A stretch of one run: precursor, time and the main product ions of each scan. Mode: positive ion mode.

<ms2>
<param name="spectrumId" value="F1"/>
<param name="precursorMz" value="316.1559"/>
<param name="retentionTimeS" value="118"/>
<m_z>86.0956 101.0601 114.0654 123.1157 134.0565 166.0635 184.0734 185.0842 188.0828 201.1257 211.0860 216.0982 217.1038 234.1440 277.1288 284.0930 284.1250 297.1595 306.1624 314.1047 314.1610 316.1523</m_z>
<ab>0.16 0.14 0.19 0.16 0.14 0.15 0.14 0.25 0.08 0.10 0.14 0.14 0.10 0.12 0.15 0.10 0.13 0.10 0.09 0.12 0.10 1.00</ab>
</ms2>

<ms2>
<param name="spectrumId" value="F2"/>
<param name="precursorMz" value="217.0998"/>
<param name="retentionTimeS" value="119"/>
<m_z>90.0568 98.9725 112.0485 129.9808 130.0901 132.9563 134.0925 143.0714 144.0813 145.0815 146.0833 149.1342 151.9375 169.0688 171.0878 172.0737 173.9811 181.1216 186.1177 192.9754 208.0756 217.1020</m_z>
<ab>0.05 0.06 0.05 0.04 0.07 0.05 0.05 0.06 0.53 0.05 0.08 0.05 0.06 0.06 0.05 0.05 0.10 0.05 0.06 0.07 0.07 1.00</ab>
</ms2>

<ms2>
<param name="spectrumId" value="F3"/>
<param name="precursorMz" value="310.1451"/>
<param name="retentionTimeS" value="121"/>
<m_z>123.1189 130.0679 146.0256 148.0737 149.0597 158.0792 161.0519 176.0682 179.1391 190.0510 197.1111 202.1227 208.0060 217.0766 227.2019 249.1257 250.0125 287.1240 287.1512 293.1492 308.1389 310.1457</m_z>
<ab>0.15 0.14 0.17 0.13 0.20 0.13 0.16 0.16 0.13 0.21 0.23 0.16 0.13 0.14 0.16 0.21 0.18 0.16 0.21 0.18 0.24 1.00</ab>
</ms2>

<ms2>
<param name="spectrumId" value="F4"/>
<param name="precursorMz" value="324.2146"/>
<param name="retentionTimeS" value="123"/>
<m_z>84.0800 86.0960 113.0587 134.0764 148.0911 175.1171 180.1085 190.1222 207.1112 209.1347 211.0661 226.0145 231.1460 235.9933 262.9677 264.0926 282.0295 299.1626 305.0827 306.2060 322.1958 324.2162</m_z>
<ab>0.16 0.15 0.11 0.13 0.11 0.11 0.13 0.18 0.16 0.15 0.20 0.23 0.16 0.13 0.11 0.17 0.15 0.21 0.12 0.16 0.15 1.00</ab>
</ms2>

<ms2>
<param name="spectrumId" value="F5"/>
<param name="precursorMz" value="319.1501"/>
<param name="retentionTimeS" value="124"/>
<m_z>140.0820 142.0682 152.0693 168.0629 186.0949 187.1098 208.0055 229.1519 231.0764 236.0397 259.1243 273.1204 277.1271 278.0070 278.1140 278.1503 282.0272 299.7989 302.1260 303.1353 307.2136 319.1476</m_z>
<ab>0.12 0.10 0.13 0.09 0.23 0.15 0.13 0.11 0.23 0.23 0.32 0.09 1.00 0.10 0.13 0.10 0.19 0.10 0.36 0.14 0.09 0.81</ab>
</ms2>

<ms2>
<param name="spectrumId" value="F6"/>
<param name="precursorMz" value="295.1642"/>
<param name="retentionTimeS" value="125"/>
<m_z>81.0379 85.0642 86.0584 114.0592 126.0558 136.0734 147.0504 162.0543 181.1269 195.1130 202.1018 206.1045 208.0629 222.0259 227.0383 248.1056 248.1339 262.0891 273.1555 285.7230 293.1832 295.1634</m_z>
<ab>0.05 0.05 0.05 0.06 0.05 0.08 0.07 0.07 0.05 0.32 0.06 0.05 0.05 0.06 0.05 0.08 0.06 0.05 0.05 0.05 0.06 1.00</ab>
</ms2>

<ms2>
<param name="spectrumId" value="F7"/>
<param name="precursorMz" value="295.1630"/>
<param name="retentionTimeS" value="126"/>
<m_z>82.0625 84.0849 116.0754 124.0610 136.0786 145.0784 148.0911 165.0559 184.0683 202.1040 205.0922 208.1081 221.1134 234.1091 252.0937 256.1202 262.0822 275.0401 279.2280 293.1489 293.1911 295.1656</m_z>
<ab>0.21 0.14 0.13 0.14 0.60 0.12 0.13 0.20 0.14 0.11 0.17 0.12 0.12 0.13 0.12 0.16 0.11 0.12 0.12 0.25 0.19 1.00</ab>
</ms2>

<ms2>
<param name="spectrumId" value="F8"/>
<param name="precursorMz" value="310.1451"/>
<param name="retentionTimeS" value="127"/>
<m_z>83.0871 95.0454 119.0524 137.0427 143.0392 146.0071 146.0264 158.0574 166.0846 173.0600 185.1528 192.0634 219.0766 245.1712 249.1173 264.1377 287.0950 289.0678 291.0982 299.7845 308.1100 310.1454</m_z>
<ab>0.08 0.08 0.17 0.10 0.08 0.09 0.62 0.08 0.10 0.08 0.08 0.09 0.08 0.08 0.11 0.08 0.08 0.09 0.10 0.09 0.14 1.00</ab>
</ms2>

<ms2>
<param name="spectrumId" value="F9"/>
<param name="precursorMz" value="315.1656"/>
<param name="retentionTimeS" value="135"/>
<m_z>86.0946 110.0750 114.0650 115.0714 156.0781 166.0616 193.1347 203.0480 208.0972 235.1079 236.0933 243.0627 250.1086 253.1182 254.1186 260.0927 278.0975 292.2321 297.1533 298.1381 313.1485 315.1637</m_z>
<ab>0.07 0.06 1.00 0.10 0.08 0.08 0.12 0.07 0.07 0.07 0.19 0.06 0.13 0.28 0.08 0.08 0.06 0.06 0.06 0.06 0.20 0.91</ab>
</ms2>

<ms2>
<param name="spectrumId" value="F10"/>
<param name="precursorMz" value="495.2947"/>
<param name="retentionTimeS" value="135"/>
<m_z>130.0812 148.0751 155.1159 184.0578 187.0298 214.1917 215.1385 225.0926 251.0607 267.1238 318.1104 368.1587 382.1292 421.2286 452.2529 466.2697 467.2715 493.1331 493.1749 493.2361 493.2757 495.2964</m_z>
<ab>0.05 0.06 0.06 0.06 0.04 0.05 0.05 0.07 0.05 0.05 0.05 0.05 0.06 0.07 0.11 0.16 0.08 0.06 0.08 0.13 0.08 1.00</ab>
</ms2>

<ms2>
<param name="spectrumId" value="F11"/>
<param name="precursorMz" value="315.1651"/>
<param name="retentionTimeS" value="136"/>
<m_z>86.0967 114.0649 164.1059 164.9946 166.0583 193.1330 208.0980 209.0235 209.1394 236.0943 253.1171 253.1665 254.1172 261.0989 277.1302 278.1007 297.1151 297.1572 313.1185 313.1457 313.1839 315.1644</m_z>
<ab>0.05 1.00 0.09 0.05 0.11 0.05 0.13 0.14 0.05 0.10 0.06 0.05 0.06 0.06 0.05 0.18 0.06 0.09 0.05 0.12 0.07 1.00</ab>
</ms2>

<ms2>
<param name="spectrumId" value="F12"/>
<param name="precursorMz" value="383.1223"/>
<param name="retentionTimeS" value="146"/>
<m_z>116.0536 120.0820 128.0485 136.0775 144.0116 144.0813 146.0592 152.0597 174.0615 182.0746 192.0656 193.0673 243.1055 266.0363 295.1407 303.1386 305.2140 311.1629 318.0918 338.1511 363.1733 381.1728</m_z>
<ab>0.08 0.13 0.10 0.07 0.14 0.07 1.00 0.08 0.10 0.08 0.36 0.09 0.09 0.08 0.08 0.08 0.12 0.09 0.14 0.09 0.11 0.14</ab>
</ms2>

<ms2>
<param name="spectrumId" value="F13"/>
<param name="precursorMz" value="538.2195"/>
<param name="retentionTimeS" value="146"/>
<m_z>114.0681 192.0644 206.1134 207.1152 213.1223 267.7169 276.2081 294.2143 341.1101 359.1189 371.0787 378.7042 384.3620 458.2673 459.2679 507.4967 521.1807 535.2581 535.7921 536.2144 536.2642 538.2133</m_z>
<ab>0.07 0.08 0.20 0.07 0.08 0.07 0.07 0.28 0.10 0.09 0.08 0.07 0.07 1.00 0.28 0.15 0.08 0.07 0.08 0.14 0.14 0.25</ab>
</ms2>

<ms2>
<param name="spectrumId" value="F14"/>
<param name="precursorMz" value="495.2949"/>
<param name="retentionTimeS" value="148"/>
<m_z>84.0463 94.0630 114.0622 116.0657 155.1198 196.1091 202.0909 229.2015 242.0628 251.0682 263.1395 265.0834 279.1377 313.0736 368.1926 452.2564 464.2529 466.2621 492.7333 493.2321 493.2808 495.2979</m_z>
<ab>0.07 0.05 0.07 0.06 0.07 0.05 0.05 0.06 0.05 0.10 0.06 0.14 0.05 0.06 0.06 0.08 0.05 0.13 0.08 0.14 0.59 1.00</ab>
</ms2>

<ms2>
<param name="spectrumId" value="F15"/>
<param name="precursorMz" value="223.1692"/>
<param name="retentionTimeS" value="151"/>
<m_z>81.0707 95.0844 97.9713 107.0819 117.0677 119.0493 123.1196 129.0669 129.9779 130.0842 135.0486 141.0872 167.1040 174.0497 174.9844 179.1062 186.0521 201.1227 205.1617 206.1529 207.0344 223.1661</m_z>
<ab>0.09 0.28 0.09 0.18 0.11 0.11 0.17 0.10 0.09 0.10 0.16 0.08 0.12 0.11 0.11 0.12 0.09 0.08 0.11 0.10 0.09 1.00</ab>
</ms2>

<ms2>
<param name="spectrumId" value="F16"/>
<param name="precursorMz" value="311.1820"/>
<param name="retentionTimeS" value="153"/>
<m_z>84.0817 96.0397 114.0631 117.0606 118.0721 119.0821 132.1001 135.1189 143.0900 161.0665 161.0887 180.0678 191.0704 192.0415 197.1219 251.1212 265.2500 270.1213 274.0790 303.1643 309.1735 311.1801</m_z>
<ab>0.18 0.12 0.08 0.09 0.10 0.08 0.08 0.09 0.11 0.10 0.11 0.09 0.09 0.09 0.09 0.09 0.09 0.11 0.10 0.09 0.11 1.00</ab>
</ms2>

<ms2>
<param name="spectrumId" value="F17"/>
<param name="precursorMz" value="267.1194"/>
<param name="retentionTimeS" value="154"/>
<m_z>99.0793 103.0444 118.0298 121.0650 122.1021 123.1108 130.1222 180.0120 184.1371 186.0438 195.0466 202.1233 206.0306 207.1532 212.0262 220.1063 222.1283 236.0264 248.1301 258.1084 260.0989 267.1166</m_z>
<ab>0.06 0.07 0.06 0.12 0.06 0.06 0.05 0.05 0.07 0.11 0.07 0.05 0.05 0.06 0.05 0.06 0.05 0.06 0.05 0.05 0.05 1.00</ab>
</ms2>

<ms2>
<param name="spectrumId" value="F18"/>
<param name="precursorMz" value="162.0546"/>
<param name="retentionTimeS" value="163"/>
<m_z>86.0956 91.0208 91.0534 105.0380 114.9684 133.0623 136.0732 139.0161 139.0324 139.0609 144.0377 145.0402 150.1230 151.0494 162.0524</m_z>
<ab>0.08 0.08 0.07 0.11 0.06 0.06 0.07 0.05 0.04 0.09 0.07 0.07 0.06 0.13 1.00</ab>
</ms2>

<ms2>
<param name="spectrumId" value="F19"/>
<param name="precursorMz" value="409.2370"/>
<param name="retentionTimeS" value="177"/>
<m_z>86.0951 110.0687 120.0803 129.1039 141.1095 164.0723 181.1116 215.1461 217.1347 230.1390 233.1650 245.1261 261.1625 264.1708 310.1453 322.1864 357.2643 358.2149 364.1562 391.1625 407.2199 409.2357</m_z>
<ab>0.14 0.08 0.24 0.14 0.06 0.06 0.07 0.07 0.07 0.06 0.10 0.07 0.15 0.06 0.07 0.13 0.09 0.07 0.07 0.11 0.16 1.00</ab>
</ms2>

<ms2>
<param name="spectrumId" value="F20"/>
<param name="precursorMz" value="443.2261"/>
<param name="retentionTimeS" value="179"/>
<m_z>113.0558 114.0807 114.1030 137.0945 142.1264 145.0479 164.0691 215.1368 216.0774 225.0926 227.1596 278.0487 278.0742 297.1395 298.1441 315.2016 326.2443 329.1231 402.1571 432.2009 441.2291 443.2291</m_z>
<ab>0.12 0.10 0.22 0.12 0.10 0.10 0.10 0.17 0.14 0.54 0.14 0.10 0.12 0.12 0.17 0.10 0.13 0.12 0.11 0.11 0.14 1.00</ab>
</ms2>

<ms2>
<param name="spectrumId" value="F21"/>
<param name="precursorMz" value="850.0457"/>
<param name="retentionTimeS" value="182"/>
<m_z>113.0636 243.0575 296.0904 376.1425 386.1863 411.9350 415.1768 423.1159 468.1562 515.2495 537.2109 596.9900 668.7344 693.9882 698.7582 703.8011 724.7825 807.9978 808.9916 847.3220 848.3380 850.0430</m_z>
<ab>0.10 0.07 0.07 0.07 0.08 0.09 0.09 0.08 0.10 0.07 0.09 0.08 0.08 0.08 0.07 0.07 0.09 1.00 0.15 0.08 0.12 0.22</ab>
</ms2>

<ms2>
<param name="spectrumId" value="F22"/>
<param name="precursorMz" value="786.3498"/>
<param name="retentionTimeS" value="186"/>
<m_z>136.0752 146.0551 159.0893 188.0707 205.0992 237.1211 243.1076 245.1272 253.1784 273.1210 274.1224 301.1211 306.1449 318.1446 374.1537 482.2148 582.2579 583.2628 606.2538 607.2590 783.3278 786.3463</m_z>
<ab>0.20 0.07 0.06 0.18 0.10 0.11 0.07 0.09 0.06 0.21 0.09 0.10 0.28 0.13 0.06 0.06 0.14 0.15 0.13 0.06 0.07 1.00</ab>
</ms2>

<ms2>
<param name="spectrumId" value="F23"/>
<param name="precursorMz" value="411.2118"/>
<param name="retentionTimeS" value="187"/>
<m_z>86.0966 103.0577 133.0648 138.0540 147.1208 166.0865 185.1215 198.1065 208.0956 209.0949 217.0553 217.1328 226.1020 227.1119 229.1422 233.0840 270.1251 353.1464 360.1059 388.6727 409.1739 409.2292</m_z>
<ab>0.33 0.14 0.14 0.18 0.15 0.38 0.15 0.15 1.00 0.16 0.17 0.26 0.58 0.17 0.14 0.19 0.16 0.19 0.21 0.18 0.38 0.47</ab>
</ms2>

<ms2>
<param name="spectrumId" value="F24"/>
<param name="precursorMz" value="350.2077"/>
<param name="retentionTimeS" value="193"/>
<m_z>123.0795 133.0918 157.1348 177.0588 177.1124 199.0460 201.0308 203.1039 239.1236 287.2057 297.1776 315.1926 330.1317 331.2249 332.1397 333.0573 333.2103 335.1705 348.1583 348.1886 348.2190 350.2057</m_z>
<ab>0.67 0.36 0.41 0.41 0.58 0.38 0.36 0.67 0.61 0.40 0.51 0.69 0.41 0.45 0.48 0.45 0.49 0.45 0.54 0.67 0.53 1.00</ab>
</ms2>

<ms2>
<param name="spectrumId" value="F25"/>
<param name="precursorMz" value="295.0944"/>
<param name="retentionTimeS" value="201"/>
<m_z>150.1992 159.1111 173.0600 178.0765 179.0706 179.0861 193.1029 207.0789 210.0687 221.0933 225.0919 249.0937 250.0954 253.1785 256.8252 258.1163 259.0775 267.0712 267.1032 268.1044 277.0919 295.0961</m_z>
<ab>0.06 0.05 0.09 0.09 0.05 0.05 0.06 0.17 0.11 0.18 0.05 0.17 0.08 0.05 0.06 0.05 0.09 0.06 0.28 0.11 0.11 1.00</ab>
</ms2>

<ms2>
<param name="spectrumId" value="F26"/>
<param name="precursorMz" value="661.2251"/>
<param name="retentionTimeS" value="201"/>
<m_z>120.0848 179.0860 221.0935 225.0931 226.0920 249.0930 253.0861 267.1024 295.0495 295.0958 296.1003 297.1056 313.0646 313.1070 314.1074 331.1198</m_z>
<ab>0.04 0.05 0.05 0.08 0.04 0.09 0.06 0.40 0.04 1.00 0.18 0.05 0.06 0.45 0.15 0.20</ab>
</ms2>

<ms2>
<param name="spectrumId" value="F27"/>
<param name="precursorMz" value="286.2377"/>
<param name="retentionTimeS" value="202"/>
<m_z>98.9722 121.1043 126.0212 137.0148 146.0617 149.1369 164.0795 165.0812 172.1112 180.0758 184.1115 184.1724 196.1068 212.0842 225.1205 226.0950 234.1321 250.2147 267.1021 268.2231 269.2224 286.2371</m_z>
<ab>0.08 0.11 0.08 0.09 0.09 0.08 0.09 0.09 0.09 0.12 0.12 0.10 0.09 0.09 0.13 0.15 0.16 0.14 0.09 0.12 0.10 1.00</ab>
</ms2>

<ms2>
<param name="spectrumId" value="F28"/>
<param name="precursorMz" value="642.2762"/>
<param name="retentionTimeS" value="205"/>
<m_z>126.0944 136.0763 137.0704 159.0833 188.0696 202.0854 205.0952 207.0631 222.0415 225.1228 306.1450 307.1462 337.1332 401.1779 420.1762 438.1847 517.2491 539.1942 606.2495 624.2693 639.2167 642.2692</m_z>
<ab>0.12 1.00 0.08 0.08 0.42 0.08 0.28 0.10 0.10 0.08 0.28 0.15 0.19 0.09 0.32 0.52 0.08 0.08 0.23 0.34 0.08 0.24</ab>
</ms2>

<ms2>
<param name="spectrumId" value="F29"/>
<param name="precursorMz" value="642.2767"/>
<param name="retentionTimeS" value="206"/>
<m_z>120.0812 136.0753 137.0753 147.0448 159.0891 188.0678 205.0968 291.1324 306.1444 307.1577 319.1153 337.1396 420.1729 438.1822 459.2881 464.1790 501.2335 561.2448 606.2565 625.2756 639.1733 640.2704</m_z>
<ab>0.12 1.00 0.15 0.12 0.20 0.19 0.19 0.10 0.61 0.12 0.14 0.19 0.27 0.25 0.10 0.09 0.10 0.10 0.17 0.12 0.10 0.22</ab>
</ms2>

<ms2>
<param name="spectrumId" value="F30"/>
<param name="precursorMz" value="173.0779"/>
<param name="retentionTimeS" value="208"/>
<m_z>113.9622 117.0685 121.0077 131.9269 138.0716 141.0769 150.0177 150.9683 152.0943 154.9676 173.0793</m_z>
<ab>0.10 0.06 0.20 0.08 0.15 0.11 0.28 0.08 0.05 0.07 1.00</ab>
</ms2>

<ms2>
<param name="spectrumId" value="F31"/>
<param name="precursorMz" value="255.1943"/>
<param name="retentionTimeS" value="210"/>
<m_z>83.0853 89.0569 95.0801 109.0984 111.0720 137.1343 151.0716 171.9557 177.1600 191.1752 194.9805 195.1929 212.9872 216.0302 225.1649 236.1526 237.1054 237.1477 237.1854 239.1319 243.1083 255.1914</m_z>
<ab>0.10 0.08 0.06 0.06 0.08 0.12 0.08 0.06 0.19 0.07 0.12 0.08 0.07 0.09 0.06 0.07 0.08 0.07 1.00 0.06 0.06 0.07</ab>
</ms2>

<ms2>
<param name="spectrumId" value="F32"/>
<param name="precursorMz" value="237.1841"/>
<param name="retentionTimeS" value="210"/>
<m_z>84.0777 85.0905 95.0861 96.0880 109.0901 110.0688 113.0571 115.0670 125.0948 142.9568 151.1126 153.0935 170.0970 171.0325 177.1646 189.1210 193.0301 200.0911 204.0540 214.8299 229.1660 237.1837</m_z>
<ab>0.09 0.16 0.39 0.08 0.09 0.09 0.10 0.09 0.08 0.09 0.10 0.09 0.14 0.08 0.20 0.08 0.12 0.11 0.11 0.10 0.09 1.00</ab>
</ms2>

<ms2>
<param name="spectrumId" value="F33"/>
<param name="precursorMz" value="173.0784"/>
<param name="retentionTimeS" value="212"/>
<m_z>108.0798 124.9464 130.9882 131.9527 139.0104 142.9648 149.9363 150.0134 158.0951 158.9953 159.8128 173.0799</m_z>
<ab>0.12 0.05 0.07 0.18 0.11 0.10 0.18 0.20 0.15 0.11 0.13 1.00</ab>
</ms2>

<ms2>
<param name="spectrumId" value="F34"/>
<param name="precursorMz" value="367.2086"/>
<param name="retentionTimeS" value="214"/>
<m_z>101.0618 147.0386 160.1243 168.9862 198.0489 217.1243 224.0932 236.1614 238.1048 309.1170 310.0981 323.0908 328.7239 329.1862 329.2396 333.0701 334.0254 349.2107 352.1729 365.1317 365.1902 367.2117</m_z>
<ab>0.10 0.13 0.10 0.11 0.14 0.10 0.11 0.12 0.12 0.12 0.10 0.11 0.12 0.10 0.10 0.12 0.11 0.12 0.16 0.12 0.28 1.00</ab>
</ms2>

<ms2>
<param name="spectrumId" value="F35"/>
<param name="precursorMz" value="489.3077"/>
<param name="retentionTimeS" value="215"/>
<m_z>86.0951 116.0688 120.0812 121.1060 173.1339 175.1139 229.1541 233.1626 261.1572 262.1580 333.1788 341.1721 374.2418 375.2451 409.2320 425.2717 469.0970 486.2376 487.2379 487.3308 487.3610 489.3130</m_z>
<ab>0.40 0.32 0.78 0.18 0.18 0.15 0.54 0.95 0.72 0.14 0.13 0.13 1.00 0.25 0.15 0.14 0.17 0.13 0.14 0.14 0.26 0.76</ab>
</ms2>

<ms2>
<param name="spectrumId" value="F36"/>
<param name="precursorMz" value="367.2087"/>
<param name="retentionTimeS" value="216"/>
<m_z>115.0581 123.1173 141.0902 144.0487 163.0842 202.1079 223.0411 225.0912 241.1712 254.0956 277.3010 307.2144 315.1451 329.2113 330.2261 347.1507 348.7029 357.1601 365.1376 365.1822 365.2357 367.2122</m_z>
<ab>0.17 0.24 0.12 0.12 0.13 0.13 0.13 0.12 0.12 0.13 0.12 0.15 0.13 0.16 0.14 0.19 0.14 0.13 0.24 0.18 0.13 1.00</ab>
</ms2>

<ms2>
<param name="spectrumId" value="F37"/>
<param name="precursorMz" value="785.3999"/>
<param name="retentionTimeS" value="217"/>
<m_z>82.8895 132.0840 133.0831 213.1213 250.1983 260.1388 271.0654 288.1375 387.2122 413.1226 433.1897 465.2191 529.2842 545.2910 570.7213 573.2903 670.3435 717.5689 770.5494 782.3257 783.3056 785.3970</m_z>
<ab>0.14 1.00 0.11 0.25 0.11 0.19 0.16 0.23 0.68 0.14 0.11 0.12 0.19 0.13 0.12 0.46 0.18 0.12 0.11 0.12 0.14 0.88</ab>
</ms2>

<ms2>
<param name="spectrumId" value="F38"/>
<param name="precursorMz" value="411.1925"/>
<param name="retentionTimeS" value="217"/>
<m_z>127.0285 134.0355 145.0277 147.0454 149.0540 167.0740 177.0544 214.0683 224.9965 233.0306 235.1426 236.1478 265.1544 266.1938 291.1304 316.0981 359.1898 395.2422 407.1130 409.1770 409.2122 411.1941</m_z>
<ab>0.08 0.14 0.42 0.39 0.08 0.09 1.00 0.07 0.08 0.08 0.60 0.08 0.47 0.08 0.13 0.08 0.09 0.10 0.12 0.09 0.16 0.70</ab>
</ms2>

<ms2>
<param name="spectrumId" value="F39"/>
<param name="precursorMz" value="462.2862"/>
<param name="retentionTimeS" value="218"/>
<m_z>104.0507 106.0469 111.0821 133.0343 150.0574 152.1203 182.1117 186.1151 201.1536 229.0592 261.0577 267.1609 285.0781 297.2221 301.2162 302.1769 369.1140 400.1853 455.9155 456.1866 459.1745 460.2567</m_z>
<ab>0.10 0.13 0.07 0.17 1.00 0.07 0.07 0.07 0.10 0.08 0.09 0.07 0.08 0.07 0.08 0.08 0.08 0.07 0.08 0.09 0.12 0.09</ab>
</ms2>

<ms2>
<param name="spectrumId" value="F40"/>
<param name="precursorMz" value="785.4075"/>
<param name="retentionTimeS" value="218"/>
<m_z>132.0830 161.1329 175.1447 208.1051 213.1271 266.1588 288.1351 319.1935 338.1841 387.2039 389.1953 427.2623 526.2328 545.2896 557.2469 573.2804 573.3334 574.2872 781.9030 782.8712 783.3240 785.4003</m_z>
<ab>0.51 0.17 0.28 0.20 0.23 0.20 0.21 0.18 0.17 0.90 0.23 0.21 0.23 0.26 0.20 0.53 0.23 0.28 0.18 0.19 0.22 1.00</ab>
</ms2>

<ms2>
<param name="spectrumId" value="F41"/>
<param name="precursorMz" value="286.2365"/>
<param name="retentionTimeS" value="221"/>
<m_z>123.1222 130.0704 141.0038 163.1126 175.0646 193.1146 205.0809 213.0347 215.0417 215.1082 222.1814 229.0751 231.1408 237.1101 238.0766 249.1808 265.1110 268.2283 269.2060 269.2270 276.1235 286.2370</m_z>
<ab>0.11 0.09 0.12 0.10 0.15 0.12 0.11 0.10 0.11 0.12 0.16 0.10 0.10 0.12 0.10 0.10 0.11 0.21 0.10 0.15 0.10 1.00</ab>
</ms2>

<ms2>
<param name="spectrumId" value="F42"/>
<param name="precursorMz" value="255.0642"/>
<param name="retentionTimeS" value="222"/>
<m_z>120.0811 132.9544 135.1161 136.1212 137.0205 139.1112 153.9769 166.1174 171.9888 174.9724 177.8755 189.0047 200.1212 209.9824 231.0539 232.1077 235.0703 239.1486 242.0528 249.0035 253.1881 255.0648</m_z>
<ab>0.11 0.09 0.13 0.10 0.13 0.07 0.10 0.07 0.11 0.10 0.08 0.07 0.06 0.09 0.07 0.07 0.11 0.15 0.11 0.12 0.08 1.00</ab>
</ms2>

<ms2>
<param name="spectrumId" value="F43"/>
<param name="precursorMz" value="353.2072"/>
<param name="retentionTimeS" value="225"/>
<m_z>105.0685 124.0713 136.0751 140.9140 164.0702 165.0719 182.0812 183.0821 211.1382 315.2050 351.2124</m_z>
<ab>0.05 0.05 0.21 0.04 0.82 0.17 1.00 0.14 0.05 0.05 0.07</ab>
</ms2>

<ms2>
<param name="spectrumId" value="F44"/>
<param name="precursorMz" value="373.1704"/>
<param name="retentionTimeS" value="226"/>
<m_z>95.0844 130.0650 186.1398 204.0666 205.0740 207.9934 222.0613 232.0962 235.1377 243.1232 248.1457 271.1911 279.1447 293.2051 304.0867 311.2300 312.2186 325.1019 329.9843 371.1336 371.2405 373.1735</m_z>
<ab>0.15 0.17 0.17 0.19 0.27 0.15 0.16 0.15 0.17 0.15 0.21 0.26 0.19 0.18 0.15 0.17 0.18 0.24 0.18 0.19 0.25 1.00</ab>
</ms2>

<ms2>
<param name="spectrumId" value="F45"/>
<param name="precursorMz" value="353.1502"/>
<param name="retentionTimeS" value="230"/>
<m_z>137.0799 145.0279 148.1197 159.0883 162.1448 164.0742 177.0546 177.1046 178.0579 202.1098 205.0933 210.1378 218.1615 237.1359 265.0771 282.1762 287.9230 295.2025 316.2089 323.0611 350.6778 351.2320</m_z>
<ab>0.06 0.30 0.06 0.10 0.09 0.07 1.00 0.10 0.13 0.12 0.06 0.06 0.07 0.12 0.09 0.07 0.08 0.06 0.08 0.06 0.06 0.18</ab>
</ms2>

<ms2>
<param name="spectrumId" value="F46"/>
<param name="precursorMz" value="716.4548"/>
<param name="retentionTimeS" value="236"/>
<m_z>86.0956 187.1427 188.1472 215.1369 240.1342 323.1664 328.2198 354.2275 375.2037 385.2455 417.1304 426.2755 454.2588 472.2725 516.8082 554.2575 567.3443 568.3459 712.3086 713.7541 714.2130 716.4492</m_z>
<ab>0.17 0.48 0.11 0.26 0.15 0.08 0.08 0.10 0.08 0.09 0.07 0.09 0.12 0.08 0.08 0.08 0.11 0.08 0.11 0.09 0.09 1.00</ab>
</ms2>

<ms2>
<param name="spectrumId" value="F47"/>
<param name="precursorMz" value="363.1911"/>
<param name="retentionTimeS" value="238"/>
<m_z>84.0805 137.0793 148.0750 150.0553 164.0700 166.0836 178.0877 192.0597 194.0778 231.1549 238.1059 239.1097 301.1451 317.1498 319.1625 347.1362</m_z>
<ab>0.05 0.04 0.05 0.28 0.11 0.06 0.04 0.09 0.05 0.05 1.00 0.13 0.07 0.05 0.08 0.04</ab>
</ms2>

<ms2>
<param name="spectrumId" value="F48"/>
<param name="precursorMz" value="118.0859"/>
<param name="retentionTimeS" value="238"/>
<m_z>117.0754 118.0645 118.0847</m_z>
<ab>0.05 0.13 1.00</ab>
</ms2>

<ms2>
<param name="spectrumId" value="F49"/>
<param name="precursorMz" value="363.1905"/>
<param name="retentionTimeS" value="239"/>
<m_z>122.0552 135.1178 145.0638 150.0547 164.0704 166.0869 192.0617 203.1462 208.0741 238.1090 239.1091 241.1207 273.1249 275.1503 301.1931 308.2635 317.1555 319.1645 320.1636 327.2055 347.1528 361.2444</m_z>
<ab>0.05 0.05 0.05 0.55 0.11 0.07 0.18 0.05 0.05 1.00 0.14 0.05 0.05 0.05 0.05 0.05 0.05 0.06 0.09 0.06 0.07 0.11</ab>
</ms2>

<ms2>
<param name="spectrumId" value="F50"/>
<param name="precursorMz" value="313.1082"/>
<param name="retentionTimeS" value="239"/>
<m_z>84.0795 86.0644 109.1074 123.0306 131.0533 131.0879 135.1147 149.0577 182.1536 200.0627 207.0697 211.0755 212.0801 240.9542 246.1510 253.0839 254.0941 269.0424 282.2215 311.1313 311.2309 313.1088</m_z>
<ab>0.13 0.08 0.11 0.08 0.09 0.08 0.08 0.14 0.11 0.08 0.08 1.00 0.14 0.13 0.12 0.84 0.18 0.10 0.09 0.09 0.10 0.15</ab>
</ms2>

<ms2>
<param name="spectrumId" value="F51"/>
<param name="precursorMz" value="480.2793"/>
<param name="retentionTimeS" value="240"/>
<m_z>109.1004 126.0210 137.0068 159.1129 162.1440 189.1222 212.1574 225.1081 248.0248 301.1223 303.2035 319.2396 327.1010 337.2565 354.1815 355.2690 462.2622 463.2775 464.2502 469.7781 478.1979 480.2822</m_z>
<ab>0.14 0.55 0.09 0.10 0.09 0.10 0.10 0.10 0.11 0.16 0.19 0.10 0.11 0.37 0.13 0.17 0.56 0.16 0.13 0.14 0.22 1.00</ab>
</ms2>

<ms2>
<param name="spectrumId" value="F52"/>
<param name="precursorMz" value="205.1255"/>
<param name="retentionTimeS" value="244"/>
<m_z>75.0264 99.0651 111.0456 113.9538 115.0515 118.0841 145.1054 156.0726 163.1130 164.0449 180.9990 183.0216 193.0998 198.9844 205.1268</m_z>
<ab>0.12 0.08 0.10 0.09 0.11 0.13 0.19 0.11 0.20 0.10 0.10 0.07 0.09 0.05 1.00</ab>
</ms2>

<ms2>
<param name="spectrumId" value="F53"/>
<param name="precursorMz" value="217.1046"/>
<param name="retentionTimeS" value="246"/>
<m_z>117.0722 127.0374 132.9569 133.9262 149.0518 158.0069 163.1103 179.1018 181.1206 183.0297 187.0024 189.0262 209.1371 213.0086 217.1038</m_z>
<ab>0.07 0.07 0.20 0.07 0.05 0.07 0.06 0.08 0.10 0.11 0.08 0.12 0.09 0.09 1.00</ab>
</ms2>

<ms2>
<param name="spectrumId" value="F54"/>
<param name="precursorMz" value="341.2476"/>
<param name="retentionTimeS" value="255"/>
<m_z>105.0686 121.1004 125.0916 127.0657 131.0853 133.0970 134.1041 157.1056 167.1079 189.0204 197.1349 205.1278 207.1083 209.0984 213.1667 221.1528 281.2318 316.6663 322.2449 339.1605 339.2540 341.2503</m_z>
<ab>0.09 0.17 0.11 0.09 0.08 0.12 0.08 0.08 0.14 0.09 0.12 0.10 0.09 0.08 0.17 0.14 0.12 0.08 0.14 0.09 0.11 1.00</ab>
</ms2>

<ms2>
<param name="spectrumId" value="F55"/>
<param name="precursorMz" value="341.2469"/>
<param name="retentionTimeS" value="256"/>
<m_z>105.0681 124.1184 133.0856 138.0566 141.9973 146.1019 159.1155 167.0878 185.1332 214.1672 221.1521 235.1728 261.1219 276.2190 281.2324 300.0842 315.2271 325.1513 332.7122 334.7087 339.1629 341.2473</m_z>
<ab>0.12 0.07 0.08 0.06 0.06 0.06 0.12 0.07 0.09 0.09 0.08 0.08 0.07 0.07 0.08 0.07 0.08 0.07 0.10 0.06 0.06 1.00</ab>
</ms2>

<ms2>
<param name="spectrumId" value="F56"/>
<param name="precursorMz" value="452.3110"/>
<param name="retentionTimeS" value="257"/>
<m_z>98.0979 110.0667 144.1005 156.0760 173.1340 249.1643 253.1946 259.0515 265.1602 269.1119 277.2017 308.1701 336.1693 390.1899 393.2106 406.3055 408.0963 410.0336 413.1543 423.2721 438.1633 452.3102</m_z>
<ab>0.07 0.08 0.18 0.11 0.09 0.08 0.10 0.08 0.07 0.08 0.09 0.10 0.09 0.10 0.09 0.14 0.07 0.10 0.07 0.08 0.08 1.00</ab>
</ms2>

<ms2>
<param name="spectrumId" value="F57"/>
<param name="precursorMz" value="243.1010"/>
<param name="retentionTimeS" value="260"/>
<m_z>95.0486 107.0487 121.0634 123.0443 124.0437 133.0654 134.0697 137.0564 220.0934 243.0994</m_z>
<ab>0.05 0.37 0.05 0.76 0.04 0.58 0.03 0.03 0.03 1.00</ab>
</ms2>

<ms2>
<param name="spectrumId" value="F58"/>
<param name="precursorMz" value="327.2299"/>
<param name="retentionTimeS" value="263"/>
<m_z>83.0113 111.1201 145.0900 158.1013 165.0877 172.9495 173.0557 183.1195 187.1432 194.0617 203.8731 213.0746 219.0947 247.1712 251.0105 289.2149 296.1763 304.2276 309.2491 316.1585 325.2154 327.2252</m_z>
<ab>0.15 0.13 0.13 0.14 0.29 0.16 0.12 0.14 0.16 0.13 0.13 0.15 0.13 0.15 0.14 0.13 0.27 0.18 0.25 0.15 0.15 1.00</ab>
</ms2>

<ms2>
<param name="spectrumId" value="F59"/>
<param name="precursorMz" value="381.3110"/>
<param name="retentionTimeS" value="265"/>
<m_z>79.0514 89.1069 121.1017 145.1038 170.1076 181.0990 195.1457 233.1203 241.1644 243.1363 251.1803 252.1871 307.2018 325.2240 326.2196 338.2177 346.2764 363.2963 364.2939 379.1776 379.2480 381.3087</m_z>
<ab>0.14 0.14 0.09 0.08 0.10 0.12 0.08 0.08 0.08 0.09 0.13 0.08 0.08 0.22 0.11 0.09 0.08 0.19 0.08 0.09 0.15 1.00</ab>
</ms2>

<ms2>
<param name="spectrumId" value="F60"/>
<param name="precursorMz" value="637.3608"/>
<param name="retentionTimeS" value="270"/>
<m_z>271.1386 283.1446 285.0979 285.1602 299.1376 301.1491 343.1601 344.1672 348.2019 388.1898 452.2187 466.2336 467.2372 468.2510 469.2506 523.3015 591.3166 592.3290 593.3277 601.3994 635.3074 637.3607</m_z>
<ab>0.15 0.14 0.14 0.29 0.15 0.16 0.26 0.40 0.16 0.15 0.17 0.94 0.48 0.86 0.20 0.15 0.96 0.47 0.22 0.16 0.16 1.00</ab>
</ms2>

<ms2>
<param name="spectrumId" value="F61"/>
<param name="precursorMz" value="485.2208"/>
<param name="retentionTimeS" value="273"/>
<m_z>120.0892 173.0845 183.1127 189.1624 215.1822 227.1418 246.1331 299.1969 317.0657 351.2349 352.2297 369.2416 370.2448 388.2541 411.3244 449.2613 450.2469 466.2760 470.3353 480.0994 483.1322 483.2641</m_z>
<ab>0.09 0.09 0.10 0.08 0.10 0.28 0.09 0.10 0.19 0.19 0.14 1.00 0.23 0.18 0.08 0.09 0.08 0.10 0.08 0.09 0.08 0.11</ab>
</ms2>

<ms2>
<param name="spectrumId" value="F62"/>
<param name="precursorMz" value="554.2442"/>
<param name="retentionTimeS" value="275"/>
<m_z>121.0991 137.1350 148.0001 173.0781 202.1082 262.1576 287.1321 453.2393 485.2452 500.2176 502.2597 513.2153 518.2263 520.2321 520.2597 520.3090 536.2464 537.2342 538.2816 551.2449 551.3376 554.2435</m_z>
<ab>0.03 0.04 0.03 0.04 0.03 0.03 0.04 0.03 0.03 0.07 0.04 0.03 0.13 0.03 0.04 0.03 0.08 0.04 0.05 0.03 0.03 1.00</ab>
</ms2>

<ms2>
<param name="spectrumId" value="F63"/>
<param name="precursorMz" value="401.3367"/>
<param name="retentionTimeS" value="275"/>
<m_z>109.0977 147.1130 154.1513 171.1180 223.1491 231.1090 233.0755 250.0880 250.1426 325.1266 325.1682 344.1013 348.2768 365.3234 366.2944 368.1936 376.7581 381.3195 385.2353 393.9353 399.1981 399.3249</m_z>
<ab>0.42 0.46 0.41 0.43 0.51 0.36 0.38 0.50 0.36 0.38 0.36 0.39 0.41 0.58 1.00 0.41 0.43 0.58 0.39 0.45 0.53 0.38</ab>
</ms2>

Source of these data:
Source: Mus musculus
Acquired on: maXis
Health: autism spectrum disorder model
Data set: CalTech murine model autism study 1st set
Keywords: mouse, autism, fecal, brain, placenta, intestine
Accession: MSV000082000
